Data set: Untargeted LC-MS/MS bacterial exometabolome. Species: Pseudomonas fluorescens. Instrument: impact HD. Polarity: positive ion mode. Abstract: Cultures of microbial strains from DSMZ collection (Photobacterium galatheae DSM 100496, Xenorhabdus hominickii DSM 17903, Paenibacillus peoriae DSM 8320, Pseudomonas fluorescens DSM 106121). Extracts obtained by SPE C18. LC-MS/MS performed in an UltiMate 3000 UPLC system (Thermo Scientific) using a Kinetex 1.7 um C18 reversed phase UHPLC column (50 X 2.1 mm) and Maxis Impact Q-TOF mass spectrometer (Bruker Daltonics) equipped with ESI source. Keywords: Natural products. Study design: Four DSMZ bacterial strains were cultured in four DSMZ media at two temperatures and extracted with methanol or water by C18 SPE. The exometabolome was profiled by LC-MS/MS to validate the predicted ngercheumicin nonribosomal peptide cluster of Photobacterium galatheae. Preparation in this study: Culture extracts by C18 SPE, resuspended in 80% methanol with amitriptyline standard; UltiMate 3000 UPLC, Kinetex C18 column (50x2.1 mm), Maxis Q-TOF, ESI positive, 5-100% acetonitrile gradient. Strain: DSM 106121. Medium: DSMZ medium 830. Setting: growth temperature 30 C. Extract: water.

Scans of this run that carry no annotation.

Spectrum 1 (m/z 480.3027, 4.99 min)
46.033 (4), 83.038 (5), 95.040 (7), 97.020 (5), 97.059 (3), 109.060 (5), 120.927 (7), 121.062 (4), 265.233 (6), 308.276 (15), 313.259 (6), 314.263 (13), 339.276 (100), 340.280 (24), 434.227 (14), 435.232 (5), 477.267 (3)

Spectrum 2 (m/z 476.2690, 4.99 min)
104.948 (5), 120.926 (16), 145.962 (4), 163.974 (6), 194.975 (20), 228.961 (4), 251.027 (9), 307.091 (7), 313.259 (51), 314.262 (18), 339.276 (31), 353.257 (7), 364.164 (4), 415.214 (15), 433.226 (100), 434.227 (25), 435.225 (4), 476.272 (4)

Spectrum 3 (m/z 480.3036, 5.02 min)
83.036 (3), 97.055 (3), 135.080 (4), 154.976 (5), 308.278 (16), 309.287 (3), 339.276 (100), 340.278 (27), 341.281 (4), 434.228 (7)

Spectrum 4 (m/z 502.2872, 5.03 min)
120.926 (7), 194.974 (10), 339.276 (28), 340.280 (7), 379.270 (5), 441.232 (9), 442.234 (3), 459.242 (100), 460.246 (22), 461.247 (5), 502.286 (10)

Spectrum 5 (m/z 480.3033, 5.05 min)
95.040 (5), 98.939 (5), 135.078 (4), 154.977 (5), 265.234 (4), 308.279 (18), 309.282 (5), 339.276 (100), 340.279 (28), 341.285 (3), 434.229 (4)

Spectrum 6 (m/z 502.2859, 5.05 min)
120.926 (10), 145.961 (4), 194.975 (14), 339.276 (27), 340.279 (11), 379.268 (5), 441.232 (11), 459.242 (100), 460.244 (25), 461.245 (5), 502.286 (9)

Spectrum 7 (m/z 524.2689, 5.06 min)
110.029 (7), 124.897 (15), 134.967 (6), 142.912 (15), 167.948 (20), 169.100 (7), 185.959 (6), 241.991 (7), 244.935 (6), 316.180 (5), 463.212 (100), 464.214 (25), 481.223 (11), 524.269 (39)

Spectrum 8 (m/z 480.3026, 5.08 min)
83.038 (5), 95.039 (3), 97.057 (5), 107.042 (3), 149.097 (4), 154.980 (6), 247.218 (3), 308.279 (18), 339.276 (100), 340.279 (22), 434.232 (5)

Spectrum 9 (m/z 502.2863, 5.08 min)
104.949 (5), 120.927 (6), 123.076 (3), 145.963 (5), 163.975 (3), 175.002 (5), 176.958 (5), 194.972 (19), 339.277 (31), 340.279 (11), 379.272 (5), 441.232 (5), 459.243 (100), 460.245 (31), 461.247 (5), 502.285 (13)

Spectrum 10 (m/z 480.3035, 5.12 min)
95.040 (6), 96.044 (3), 107.925 (3), 109.060 (7), 128.915 (3), 135.079 (3), 154.974 (5), 216.036 (6), 308.278 (11), 309.283 (3), 313.260 (5), 315.177 (4), 339.276 (100), 340.280 (32), 434.226 (5)

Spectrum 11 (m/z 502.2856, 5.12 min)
120.926 (9), 128.915 (4), 145.962 (4), 176.964 (4), 194.975 (15), 339.279 (27), 340.277 (11), 379.274 (4), 441.225 (11), 442.229 (3), 459.240 (100), 460.245 (20), 502.289 (9)

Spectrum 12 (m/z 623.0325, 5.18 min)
289.927 (5), 331.937 (9), 351.947 (6), 353.943 (7), 393.961 (18), 413.967 (12), 415.963 (12), 455.980 (17), 475.986 (21), 477.980 (30), 478.983 (4), 540.003 (84), 541.005 (12), 558.016 (32), 559.016 (4), 623.031 (100)

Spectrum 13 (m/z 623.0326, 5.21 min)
289.926 (5), 331.940 (9), 351.946 (8), 373.951 (6), 393.962 (14), 413.968 (12), 415.964 (10), 455.982 (13), 475.987 (20), 477.985 (28), 540.004 (82), 541.006 (8), 558.013 (25), 602.021 (4), 623.033 (100)

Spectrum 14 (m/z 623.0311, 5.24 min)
125.951 (5), 245.915 (4), 289.923 (5), 331.939 (8), 351.946 (9), 393.962 (16), 395.959 (6), 413.965 (12), 415.964 (11), 455.978 (13), 457.976 (4), 475.989 (21), 477.986 (35), 478.987 (5), 540.003 (95), 541.006 (11), 558.016 (33), 623.032 (100)

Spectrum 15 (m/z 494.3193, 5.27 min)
97.056 (4), 98.939 (3), 135.079 (5), 154.978 (3), 172.991 (5), 186.964 (6), 216.036 (4), 267.025 (4), 279.251 (4), 322.296 (12), 353.292 (100), 354.296 (36), 355.306 (3), 363.156 (3)

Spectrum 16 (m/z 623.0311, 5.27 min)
269.915 (5), 289.927 (5), 291.923 (5), 331.937 (8), 333.934 (4), 351.945 (6), 353.945 (5), 393.960 (16), 413.965 (13), 415.964 (13), 455.982 (17), 457.974 (5), 475.989 (17), 477.983 (33), 540.003 (90), 541.005 (11), 558.016 (32), 623.032 (100)

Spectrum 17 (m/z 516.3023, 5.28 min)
104.951 (14), 120.929 (6), 123.077 (8), 128.914 (5), 176.036 (6), 186.966 (22), 194.976 (9), 209.161 (5), 268.977 (7), 353.295 (33), 354.294 (20), 393.307 (7), 455.249 (16), 473.259 (100), 474.263 (38), 516.303 (15)

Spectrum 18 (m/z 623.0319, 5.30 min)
289.923 (6), 290.909 (5), 331.940 (8), 351.948 (7), 353.940 (4), 393.959 (17), 395.956 (6), 413.967 (16), 415.964 (15), 455.980 (18), 457.975 (6), 475.987 (16), 477.983 (33), 540.003 (89), 541.005 (13), 558.015 (35), 623.031 (100)

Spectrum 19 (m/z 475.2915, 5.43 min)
104.951 (6), 128.915 (4), 147.079 (7), 228.956 (4), 251.024 (67), 252.030 (21), 253.037 (5), 277.153 (4), 307.093 (100), 308.099 (20), 309.103 (5), 325.108 (7), 363.161 (77), 364.163 (16), 419.226 (7), 473.339 (9)

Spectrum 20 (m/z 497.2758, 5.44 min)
104.947 (5), 160.988 (4), 186.971 (6), 268.974 (5), 441.209 (22), 442.209 (6), 497.277 (100)

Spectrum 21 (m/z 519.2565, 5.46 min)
104.950 (2), 186.965 (2), 228.962 (1), 363.160 (2), 364.167 (2), 473.254 (1), 517.365 (12), 517.475 (1), 519.257 (100)

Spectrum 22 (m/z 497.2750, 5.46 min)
104.949 (13), 175.010 (4), 441.207 (33), 442.211 (14), 495.251 (6), 497.275 (100)

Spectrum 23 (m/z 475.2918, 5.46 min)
174.987 (3), 186.967 (4), 251.025 (92), 252.028 (7), 269.040 (4), 307.094 (100), 308.097 (19), 315.181 (3), 337.088 (3), 363.161 (68), 364.164 (19), 419.229 (7), 420.227 (4), 473.338 (45)

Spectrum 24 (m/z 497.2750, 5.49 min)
104.949 (5), 107.923 (4), 186.967 (5), 253.118 (3), 365.166 (3), 385.145 (6), 441.206 (24), 442.208 (14), 497.274 (100)

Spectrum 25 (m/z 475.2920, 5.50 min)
128.915 (3), 251.026 (90), 252.026 (10), 307.093 (100), 308.097 (22), 363.161 (98), 364.162 (17), 365.165 (4), 419.225 (8), 473.337 (17), 475.295 (3)

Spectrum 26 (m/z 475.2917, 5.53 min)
251.026 (87), 252.029 (10), 269.038 (3), 307.094 (100), 308.095 (21), 309.099 (3), 363.160 (84), 364.164 (21), 365.163 (4), 419.225 (7), 473.337 (5)

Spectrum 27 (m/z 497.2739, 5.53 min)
104.950 (2), 133.979 (1), 147.077 (1), 175.008 (1), 217.056 (1), 365.166 (1), 385.151 (2), 441.209 (25), 442.212 (5), 497.275 (100)

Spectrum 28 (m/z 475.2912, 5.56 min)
147.081 (4), 251.026 (98), 252.028 (14), 307.092 (100), 308.096 (23), 309.099 (4), 325.104 (3), 363.160 (97), 364.164 (23), 365.165 (4), 419.227 (6), 473.340 (3)

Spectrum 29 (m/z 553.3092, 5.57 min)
251.025 (14), 307.092 (42), 308.096 (6), 363.160 (100), 364.161 (21), 365.168 (3), 419.226 (24), 420.229 (6)

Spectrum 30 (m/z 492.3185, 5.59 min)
104.948 (8), 128.912 (6), 162.019 (5), 176.035 (6), 186.963 (5), 251.023 (26), 307.094 (70), 308.095 (10), 347.171 (5), 363.160 (100), 364.162 (25), 419.222 (30), 420.225 (8), 441.213 (20), 475.287 (9)

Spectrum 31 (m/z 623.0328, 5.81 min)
228.957 (6), 287.931 (5), 289.927 (5), 331.941 (6), 351.945 (9), 353.941 (5), 393.960 (14), 395.957 (5), 413.969 (10), 415.967 (11), 455.981 (14), 457.975 (5), 475.988 (20), 477.983 (35), 540.003 (89), 541.004 (8), 558.014 (32), 623.032 (100)

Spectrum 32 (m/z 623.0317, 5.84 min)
228.961 (5), 287.929 (5), 289.927 (6), 331.939 (7), 351.945 (6), 373.952 (5), 391.967 (5), 393.962 (15), 413.965 (11), 415.960 (8), 455.980 (15), 457.976 (5), 475.983 (14), 477.982 (26), 540.002 (72), 541.004 (11), 558.014 (27), 623.031 (100)

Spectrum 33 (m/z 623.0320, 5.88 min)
228.958 (8), 287.928 (5), 289.926 (6), 331.939 (8), 351.948 (6), 353.941 (5), 373.951 (6), 393.963 (14), 395.958 (5), 413.967 (9), 415.965 (11), 455.978 (14), 475.987 (18), 477.982 (34), 540.002 (83), 541.001 (12), 558.013 (31), 623.032 (100)

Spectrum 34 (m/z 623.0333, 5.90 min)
228.957 (7), 287.929 (5), 331.936 (8), 352.929 (5), 353.945 (4), 393.961 (12), 395.955 (5), 413.970 (9), 415.966 (13), 455.978 (10), 457.977 (4), 475.984 (22), 477.983 (33), 478.982 (4), 540.002 (83), 541.002 (9), 558.015 (32), 623.030 (100)

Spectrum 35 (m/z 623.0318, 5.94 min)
228.959 (7), 291.921 (5), 331.940 (9), 351.947 (6), 393.964 (15), 413.964 (6), 415.967 (11), 416.959 (5), 455.980 (16), 475.987 (17), 477.985 (28), 540.003 (100), 541.005 (12), 558.012 (30), 623.033 (99)

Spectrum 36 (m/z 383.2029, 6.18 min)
104.948 (15), 123.003 (9), 163.039 (5), 175.004 (6), 184.859 (22), 193.055 (5), 301.194 (100), 302.195 (12)

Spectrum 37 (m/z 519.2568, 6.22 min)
128.915 (2), 184.860 (10), 186.964 (3), 259.117 (2), 517.385 (3), 519.256 (100)

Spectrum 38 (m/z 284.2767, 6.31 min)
88.027 (13), 102.045 (6), 135.081 (6), 144.104 (5), 158.121 (5), 240.251 (5), 284.277 (100)

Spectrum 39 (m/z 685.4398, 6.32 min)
128.062 (4), 184.859 (8), 197.041 (4), 211.068 (4), 228.960 (6), 266.872 (5), 284.793 (4), 346.775 (9), 519.255 (33), 520.257 (8), 549.481 (18), 641.930 (4), 683.360 (4), 685.435 (100)

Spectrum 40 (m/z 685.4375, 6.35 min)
184.859 (6), 185.862 (5), 227.849 (3), 228.958 (6), 242.826 (5), 346.773 (5), 347.769 (4), 439.085 (3), 446.700 (4), 519.256 (25), 520.260 (14), 547.471 (9), 549.488 (12), 685.436 (100)

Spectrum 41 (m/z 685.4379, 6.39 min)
182.872 (5), 184.859 (12), 185.861 (8), 228.960 (14), 268.104 (4), 346.775 (11), 413.233 (4), 465.707 (4), 519.261 (42), 520.261 (7), 523.468 (5), 547.474 (14), 549.485 (11), 685.438 (100)

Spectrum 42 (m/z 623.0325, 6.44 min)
125.953 (6), 184.860 (10), 228.956 (5), 269.916 (5), 290.915 (4), 329.938 (4), 331.939 (11), 353.947 (4), 373.960 (4), 393.959 (22), 413.967 (16), 415.964 (11), 455.980 (24), 475.987 (19), 477.982 (29), 540.003 (85), 558.015 (27), 623.032 (100)

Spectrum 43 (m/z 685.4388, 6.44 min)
95.039 (3), 104.950 (3), 184.858 (4), 226.853 (3), 228.962 (3), 284.796 (3), 346.781 (5), 347.779 (3), 446.700 (5), 519.259 (14), 520.259 (6), 549.496 (6), 685.438 (100)

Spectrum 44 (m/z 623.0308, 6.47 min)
184.860 (10), 287.930 (4), 331.937 (5), 351.946 (4), 353.943 (5), 393.960 (15), 413.967 (11), 415.963 (10), 455.980 (14), 475.988 (16), 477.983 (25), 540.003 (79), 541.001 (7), 558.014 (31), 623.032 (100)

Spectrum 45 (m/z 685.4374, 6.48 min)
104.947 (2), 107.924 (3), 162.873 (2), 184.858 (14), 305.120 (3), 343.225 (2), 346.779 (6), 405.242 (3), 519.259 (11), 520.256 (8), 547.476 (2), 549.487 (8), 685.437 (100)

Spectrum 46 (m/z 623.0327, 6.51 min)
184.860 (10), 268.969 (4), 289.928 (6), 291.921 (5), 351.944 (6), 353.939 (6), 393.963 (14), 395.963 (4), 413.970 (12), 415.962 (10), 455.979 (19), 457.972 (6), 475.985 (16), 477.983 (29), 540.002 (100), 541.006 (9), 558.014 (25), 623.033 (99)

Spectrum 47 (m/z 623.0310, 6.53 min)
184.859 (10), 289.925 (9), 331.940 (12), 351.947 (7), 393.961 (11), 411.971 (4), 413.964 (19), 415.966 (14), 455.980 (15), 475.990 (18), 477.984 (46), 478.977 (5), 540.004 (92), 541.005 (10), 558.016 (28), 623.032 (100)

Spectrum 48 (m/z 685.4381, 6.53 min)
95.039 (2), 184.859 (11), 185.859 (2), 284.800 (2), 346.774 (5), 348.883 (2), 447.709 (2), 519.254 (7), 520.263 (4), 547.468 (3), 549.480 (5), 683.431 (2), 685.438 (100)

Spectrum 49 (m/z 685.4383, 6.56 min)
183.035 (1), 184.859 (6), 209.052 (1), 230.087 (1), 284.799 (3), 404.738 (1), 497.268 (1), 519.260 (10), 520.269 (5), 547.464 (5), 549.491 (4), 685.439 (100)

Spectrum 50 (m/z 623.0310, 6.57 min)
184.860 (5), 289.926 (6), 331.938 (10), 351.944 (10), 353.940 (6), 393.964 (18), 413.971 (12), 415.964 (8), 455.981 (13), 457.977 (5), 475.985 (14), 477.985 (20), 478.981 (6), 540.004 (89), 541.008 (10), 558.012 (25), 559.013 (4), 623.031 (100)

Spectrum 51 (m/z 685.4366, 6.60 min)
181.050 (2), 184.860 (6), 186.861 (2), 195.071 (1), 242.830 (1), 280.238 (1), 307.171 (1), 346.775 (2), 519.255 (7), 520.256 (3), 549.486 (2), 685.438 (100)

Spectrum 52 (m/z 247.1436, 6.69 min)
80.898 (8), 104.949 (8), 107.016 (7), 107.924 (6), 124.047 (100), 125.051 (11), 148.052 (22), 165.081 (14), 184.860 (7)

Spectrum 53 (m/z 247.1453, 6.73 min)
80.898 (5), 83.011 (11), 124.047 (100), 125.051 (6), 148.052 (19), 165.082 (15), 184.860 (12)

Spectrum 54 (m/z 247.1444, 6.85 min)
82.897 (8), 83.012 (6), 104.946 (5), 107.017 (17), 107.924 (12), 124.048 (100), 148.052 (26), 165.080 (10), 184.859 (15), 185.858 (8)

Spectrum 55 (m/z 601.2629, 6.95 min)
184.862 (8), 197.052 (3), 266.872 (3), 284.796 (7), 346.779 (4), 519.257 (100), 520.258 (34), 521.265 (6), 599.331 (4)

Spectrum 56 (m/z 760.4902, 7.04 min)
167.948 (9), 184.861 (2), 185.958 (4), 198.949 (2), 299.176 (2), 327.214 (6), 346.785 (3), 413.197 (6), 414.201 (2), 435.184 (2), 441.225 (4), 446.710 (2), 478.222 (7), 479.227 (3), 506.261 (4), 758.462 (2), 758.539 (2), 760.490 (100)

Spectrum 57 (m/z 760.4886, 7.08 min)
102.083 (2), 124.897 (2), 167.947 (9), 184.860 (2), 185.962 (3), 242.820 (2), 299.176 (2), 327.210 (7), 413.193 (8), 441.223 (3), 478.225 (8), 479.229 (3), 506.253 (5), 575.495 (2), 717.446 (5), 757.595 (2), 758.555 (2), 760.492 (100)

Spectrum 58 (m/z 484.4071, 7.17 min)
104.949 (2), 123.002 (3), 162.018 (1), 165.056 (1), 175.006 (1), 177.057 (1), 184.859 (5), 186.967 (1), 195.070 (1), 228.208 (1), 265.082 (2), 284.792 (2), 293.153 (1), 343.157 (1), 481.259 (2), 482.386 (3), 484.407 (100)

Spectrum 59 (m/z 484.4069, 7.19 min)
104.949 (3), 121.022 (2), 162.875 (3), 176.045 (2), 179.035 (2), 179.074 (2), 184.859 (10), 195.072 (2), 219.071 (2), 237.085 (2), 284.794 (2), 318.975 (2), 413.254 (2), 425.192 (2), 481.267 (2), 482.264 (2), 482.390 (4), 484.408 (100)

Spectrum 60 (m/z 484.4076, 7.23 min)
80.897 (3), 104.949 (3), 123.002 (7), 162.873 (4), 176.037 (4), 181.052 (4), 184.859 (14), 185.866 (3), 193.054 (5), 284.798 (6), 295.135 (3), 323.145 (3), 383.197 (3), 481.266 (4), 482.266 (3), 484.407 (100)

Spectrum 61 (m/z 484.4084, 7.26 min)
104.949 (7), 123.001 (4), 134.969 (4), 156.961 (4), 162.020 (4), 184.859 (19), 186.964 (4), 221.093 (5), 237.089 (5), 242.826 (6), 251.099 (4), 284.794 (4), 302.843 (8), 323.156 (5), 481.259 (4), 482.267 (5), 482.398 (4), 484.409 (100)

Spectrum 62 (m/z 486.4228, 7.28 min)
104.949 (5), 123.004 (5), 162.021 (3), 174.998 (4), 184.859 (17), 185.859 (9), 186.967 (3), 237.121 (4), 284.801 (5), 484.406 (100), 486.422 (91)

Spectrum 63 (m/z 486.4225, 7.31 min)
80.898 (2), 104.949 (7), 123.004 (2), 175.006 (2), 176.039 (2), 184.858 (12), 186.968 (3), 197.167 (2), 221.091 (2), 237.093 (2), 280.142 (3), 281.118 (2), 284.797 (3), 323.145 (3), 403.178 (2), 429.265 (2), 484.408 (42), 486.424 (100)

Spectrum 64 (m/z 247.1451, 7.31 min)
80.898 (12), 82.898 (8), 104.950 (9), 107.019 (8), 107.924 (5), 124.047 (100), 125.053 (8), 148.051 (29), 165.083 (6), 166.977 (8), 184.859 (10)

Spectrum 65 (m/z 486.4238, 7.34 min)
123.002 (1), 155.980 (1), 160.986 (1), 176.033 (1), 181.054 (2), 184.859 (11), 185.862 (1), 195.066 (1), 223.073 (1), 323.149 (2), 346.769 (1), 484.408 (29), 486.424 (100)

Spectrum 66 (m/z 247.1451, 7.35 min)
80.898 (17), 104.951 (6), 107.018 (10), 124.048 (100), 148.051 (23), 163.004 (5), 165.081 (11), 184.860 (14), 189.083 (6)

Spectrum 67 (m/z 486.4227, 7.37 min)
80.899 (2), 104.948 (2), 132.952 (1), 175.006 (2), 176.037 (1), 181.051 (1), 183.033 (1), 184.859 (8), 189.018 (1), 194.054 (1), 197.164 (1), 237.089 (1), 253.126 (1), 293.120 (1), 323.140 (2), 484.260 (1), 484.407 (20), 486.422 (100)

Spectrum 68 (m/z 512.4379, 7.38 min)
104.948 (8), 123.000 (6), 123.076 (4), 137.021 (4), 177.060 (4), 179.073 (4), 184.858 (19), 185.859 (4), 186.966 (5), 242.822 (3), 256.240 (4), 257.248 (3), 263.148 (3), 283.246 (6), 319.172 (3), 409.242 (4), 510.424 (100), 512.438 (78)

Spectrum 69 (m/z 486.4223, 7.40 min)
97.019 (1), 132.948 (1), 162.016 (1), 177.056 (1), 181.053 (2), 184.857 (4), 186.962 (1), 197.049 (1), 207.146 (1), 277.122 (1), 291.142 (1), 323.148 (1), 346.775 (1), 393.195 (1), 427.188 (1), 483.368 (1), 484.409 (13), 486.422 (100)

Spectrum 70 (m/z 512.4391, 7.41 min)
104.950 (9), 123.003 (4), 132.950 (5), 137.021 (3), 184.859 (10), 186.966 (5), 256.245 (4), 266.872 (3), 286.797 (3), 510.423 (100), 512.440 (93)

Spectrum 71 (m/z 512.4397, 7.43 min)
82.896 (2), 104.948 (4), 107.924 (1), 123.000 (1), 184.862 (7), 186.966 (3), 195.071 (1), 223.082 (2), 229.054 (2), 242.824 (2), 256.240 (2), 257.251 (2), 283.241 (3), 510.426 (44), 512.438 (100)

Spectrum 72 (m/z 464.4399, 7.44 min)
88.027 (6), 97.019 (7), 104.947 (5), 109.057 (6), 182.869 (6), 184.856 (27), 195.075 (6), 197.161 (17), 209.053 (6), 209.163 (14), 210.196 (6), 226.191 (45), 227.199 (9), 256.242 (100), 257.245 (30), 323.148 (5), 381.173 (5), 385.226 (5)

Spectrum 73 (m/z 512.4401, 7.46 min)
104.948 (2), 123.003 (1), 175.000 (1), 181.053 (1), 182.865 (1), 183.045 (1), 184.859 (4), 186.966 (4), 197.163 (1), 223.062 (1), 226.192 (1), 251.104 (2), 256.244 (3), 257.245 (2), 283.241 (1), 509.269 (1), 510.425 (14), 512.439 (100)

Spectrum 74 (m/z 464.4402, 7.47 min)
83.038 (4), 97.054 (5), 104.949 (11), 123.001 (4), 123.075 (6), 175.003 (5), 179.150 (6), 181.051 (4), 184.859 (10), 197.163 (19), 209.165 (14), 226.192 (37), 235.102 (4), 239.212 (5), 251.103 (6), 256.243 (100), 257.247 (22), 310.260 (4)
